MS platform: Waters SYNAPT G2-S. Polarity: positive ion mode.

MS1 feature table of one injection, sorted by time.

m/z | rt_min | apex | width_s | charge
687.3546 | 8.16 | 2.4e3 | 60 | -
793.3699 | 8.25 | 8.9e3 | 17 | -
793.7754 | 8.25 | 7.4e3 | 17 | -
190.9329 | 8.25 | 6.1e3 | 366 | -
492.2577 | 8.25 | 5.7e3 | 26 | -
848.4290 | 8.25 | 3.3e3 | 17 | 3
831.4131 | 8.25 | 2.4e3 | 21 | -
833.4171 | 8.25 | 2.3e3 | 35 | -
748.3564 | 8.25 | 2.3e3 | 37 | -
812.3755 | 8.25 | 2.3e3 | 35 | -
736.3590 | 8.31 | 8.9e3 | 30 | -
841.1015 | 8.31 | 7.5e3 | 21 | 3
637.3196 | 8.31 | 5.3e3 | 39 | -
735.3540 | 8.31 | 4.7e3 | 44 | -
653.3100 | 8.31 | 4.1e3 | 33 | -
804.3954 | 8.31 | 3.3e3 | 30 | -
631.3308 | 8.31 | 3.0e3 | 22 | -
729.3504 | 8.31 | 2.9e3 | 67 | -
716.3257 | 8.31 | 2.9e3 | 25 | -
763.3508 | 8.31 | 2.5e3 | 35 | -
763.3798 | 8.31 | 2.5e3 | 60 | -
718.3555 | 8.31 | 2.5e3 | 30 | -
710.3390 | 8.31 | 2.3e3 | 56 | -
140.0682 | 8.31 | 2.3e3 | 89 | -
750.3659 | 8.31 | 2.3e3 | 51 | -
791.3978 | 8.31 | 2.3e3 | 21 | -
793.8837 | 8.31 | 2.2e3 | 60 | -
817.3864 | 8.31 | 1.9e3 | 33 | -
656.3243 | 8.39 | 7.0e3 | 21 | -
740.3509 | 8.39 | 4.0e3 | 98 | -
633.3147 | 8.39 | 3.1e3 | 33 | -
662.3338 | 8.39 | 2.8e3 | 60 | -
678.3327 | 8.39 | 2.8e3 | 25 | -
711.3383 | 8.39 | 2.8e3 | 44 | -
651.3286 | 8.39 | 2.3e3 | 42 | -
836.8907 | 8.39 | 2.2e3 | 30 | -
766.8661 | 8.39 | 1.8e3 | 30 | -
167.9170 | 8.39 | 1.8e3 | 82 | -
692.3584 | 8.39 | 1.8e3 | 30 | -
727.3527 | 8.45 | 5.7e3 | 68 | -
